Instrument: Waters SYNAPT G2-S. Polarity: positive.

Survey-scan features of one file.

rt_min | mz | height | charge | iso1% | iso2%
1.07 | 799.244 | 3.4e2 | - | - | -
1.08 | 125.070 | 1.2e3 | - | - | -
1.08 | 151.122 | 8.8e2 | - | - | -
1.08 | 230.247 | 6.4e2 | - | - | -
1.08 | 387.160 | 4.6e2 | - | - | -
1.08 | 402.407 | 4.2e2 | - | - | -
1.08 | 528.511 | 3.8e2 | - | - | -
1.08 | 300.916 | 3.6e2 | - | - | -
1.11 | 779.148 | 1.2e3 | 1 | 67 | 87
1.11 | 349.135 | 7.2e2 | - | - | -
1.11 | 365.108 | 6.3e2 | - | - | -
1.11 | 359.122 | 4.9e2 | - | - | -
1.11 | 278.076 | 4.7e2 | - | - | -
1.11 | 252.022 | 4.3e2 | - | - | -
1.11 | 283.990 | 4.1e2 | - | - | -
1.11 | 242.136 | 3.7e2 | - | - | -
1.11 | 389.396 | 3.6e2 | - | - | -
1.13 | 167.080 | 1.4e3 | - | - | -
1.13 | 122.060 | 1.2e3 | - | - | -
1.13 | 335.098 | 1.1e3 | - | - | -
1.13 | 168.066 | 1.1e3 | - | - | -
1.13 | 152.070 | 1.1e3 | - | - | -
1.13 | 240.120 | 9.9e2 | - | - | -
1.13 | 439.171 | 8.4e2 | - | - | -
1.13 | 149.071 | 7.5e2 | - | - | -
1.13 | 249.109 | 6.4e2 | - | - | -
1.13 | 136.075 | 6.1e2 | - | - | -
1.13 | 212.090 | 5.8e2 | - | - | -
1.13 | 146.071 | 5.4e2 | - | - | -
1.13 | 423.118 | 5.2e2 | - | - | -
1.13 | 439.112 | 5.1e2 | - | - | -
1.13 | 157.097 | 4.9e2 | - | - | -
1.13 | 162.055 | 4.8e2 | - | - | -
1.13 | 253.085 | 4.3e2 | - | - | -
1.13 | 403.064 | 3.5e2 | - | - | -
1.15 | 170.095 | 6.6e2 | - | - | -
1.15 | 294.050 | 6.6e2 | - | - | -
1.15 | 461.103 | 6.6e2 | - | - | -
1.15 | 281.091 | 6.5e2 | - | - | -
1.15 | 445.111 | 6.2e2 | - | - | -
